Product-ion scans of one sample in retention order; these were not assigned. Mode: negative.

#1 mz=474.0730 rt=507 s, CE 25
mzs = np.array([202.0788,202.1012,202.0499,265.0046,202.1141])
intensities = np.array([100,10,9,6,3])

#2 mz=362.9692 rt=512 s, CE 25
mzs = np.array([202.0788,318.9800,168.9893,202.1013,118.9923,202.1136])
intensities = np.array([100,13,12,10,4,3])

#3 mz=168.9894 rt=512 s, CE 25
mzs = np.array([168.9893,134.1696,147.0853,151.0476,85.9920])
intensities = np.array([100,5,4,4,4])

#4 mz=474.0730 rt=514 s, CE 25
mzs = np.array([202.0788,202.1013,202.0499,265.0047])
intensities = np.array([100,10,8,7])

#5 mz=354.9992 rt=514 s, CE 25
mzs = np.array([202.0788,202.0499,202.1012,145.9308])
intensities = np.array([100,9,9,4])

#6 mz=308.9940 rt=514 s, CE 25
mzs = np.array([202.0788,202.1010,202.0500,220.0070,145.9306,282.0074,101.9407,202.1146])
intensities = np.array([100,9,7,7,6,5,4,4])

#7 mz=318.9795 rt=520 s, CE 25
mzs = np.array([202.0788,168.9893,318.9800,118.9923,202.1013,202.0443,202.8873])
intensities = np.array([100,33,24,13,10,4,3])

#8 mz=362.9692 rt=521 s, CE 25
mzs = np.array([202.0788,318.9800,202.1011,168.9893,202.0498,202.0442,202.1074,202.8873])
intensities = np.array([100,11,10,9,8,6,4,3])

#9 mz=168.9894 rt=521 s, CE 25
mzs = np.array([168.9893,113.0872,60.9168,81.0626,84.0679])
intensities = np.array([100,5,4,4,4])

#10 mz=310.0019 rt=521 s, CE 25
mzs = np.array([202.0788,220.0069,202.1012,263.9968,101.9406,282.0075,145.9308])
intensities = np.array([100,14,10,8,5,4,4])

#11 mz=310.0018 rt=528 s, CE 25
mzs = np.array([202.0788,220.0068,202.1012,202.0502,263.9966,202.1079,202.0387,202.1133,282.0065])
intensities = np.array([100,14,11,9,9,4,4,3,3])

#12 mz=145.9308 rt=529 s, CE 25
mzs = np.array([102.0557,101.0604,121.3566,94.8046])
intensities = np.array([100,92,78,77])

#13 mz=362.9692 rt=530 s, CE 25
mzs = np.array([202.0788,202.1012,318.9799,168.9893,202.0434,202.1076,118.9922])
intensities = np.array([100,11,7,7,6,6,4])

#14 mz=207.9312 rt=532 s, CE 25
mzs = np.array([202.0788,202.1011,202.0505,101.9405,202.0426,202.1080,202.0388])
intensities = np.array([100,9,6,4,4,4,3])

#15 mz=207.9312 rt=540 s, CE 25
mzs = np.array([202.0788,202.1011,202.0504,202.0383,101.9406,202.1075,202.1131,150.9386,202.0425])
intensities = np.array([100,9,7,5,5,4,3,3,3])

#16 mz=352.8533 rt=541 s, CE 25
mzs = np.array([202.0788,202.1012,202.0502,202.1079,202.1134])
intensities = np.array([100,11,8,4,3])

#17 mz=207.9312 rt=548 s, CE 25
mzs = np.array([202.0788,202.1010,202.0505,101.9406,202.0385,202.1138,145.9306])
intensities = np.array([100,9,8,5,4,3,3])

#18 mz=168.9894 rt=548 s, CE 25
mzs = np.array([168.9893,115.4586,133.6811,123.3097,65.6909,85.6976,131.7631,81.8426,83.5318,119.0176,54.2811,102.4455])
intensities = np.array([100,6,6,6,6,5,5,5,5,5,5,5])

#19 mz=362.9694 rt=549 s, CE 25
mzs = np.array([202.0788,202.1012,168.9893,202.0498,318.9796,202.8869,202.1147,118.9924])
intensities = np.array([100,9,7,7,6,3,3,3])

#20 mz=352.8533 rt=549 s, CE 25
mzs = np.array([202.0788,202.1012,202.0501,202.1140,202.1075])
intensities = np.array([100,9,8,4,4])

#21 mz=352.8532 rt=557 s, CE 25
mzs = np.array([202.0788,202.1012,202.1076,202.0432,146.9384])
intensities = np.array([100,10,5,4,4])

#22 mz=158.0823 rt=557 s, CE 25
mzs = np.array([158.0822,134.0268,71.9436,139.1425])
intensities = np.array([100,13,13,12])

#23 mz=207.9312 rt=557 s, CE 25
mzs = np.array([202.0788,202.1009,101.9406,202.0443,145.9307,202.1075])
intensities = np.array([100,10,6,6,5,5])

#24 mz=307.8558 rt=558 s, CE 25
mzs = np.array([202.0788,202.1011,202.1077,202.0443,217.8606])
intensities = np.array([100,10,5,5,3])

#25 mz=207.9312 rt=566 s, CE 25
mzs = np.array([202.0788,202.1011,101.9406,202.1075,145.9306])
intensities = np.array([100,10,6,4,3])

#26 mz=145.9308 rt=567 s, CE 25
mzs = np.array([83.0498,110.8765,101.0604,140.9706,132.9365])
intensities = np.array([100,53,50,46,44])

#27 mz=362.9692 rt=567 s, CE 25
mzs = np.array([202.0788,202.1013,168.9894,318.9799,202.1146])
intensities = np.array([100,9,9,8,4])

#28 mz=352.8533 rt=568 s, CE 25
mzs = np.array([202.0788,202.1011,202.0500,146.9386,202.1137,202.8875,202.1075])
intensities = np.array([100,10,9,4,3,3,3])

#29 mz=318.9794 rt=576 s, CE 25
mzs = np.array([202.0788,168.9893,318.9798,118.9923,202.1010,202.1074,202.8885,202.1139])
intensities = np.array([100,36,20,12,12,4,4,3])

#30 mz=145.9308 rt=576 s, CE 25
mzs = np.array([101.0605,80.9954,102.0556,72.1001,116.8584])
intensities = np.array([100,67,64,59,56])

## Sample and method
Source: Homo sapiens
Mass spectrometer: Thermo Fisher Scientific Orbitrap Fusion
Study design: The study asks whether maternal vitamin D status relates to neuroactive metabolites in breast milk and in the stool of breastfed infants. Three mother-infant dyads with sufficient and three with deficient maternal serum vitamin D were compared by untargeted LC-MS/MS of milk and stool.
Clinical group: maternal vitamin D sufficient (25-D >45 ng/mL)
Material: infant stool
Extract: methanol
Sample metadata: chromatography: Reversed phase; Phenomenex Luna C18 (100 mm x 1 mm, 3-micron, 100 angstrom Pore); vitamin d status: High
Dataset: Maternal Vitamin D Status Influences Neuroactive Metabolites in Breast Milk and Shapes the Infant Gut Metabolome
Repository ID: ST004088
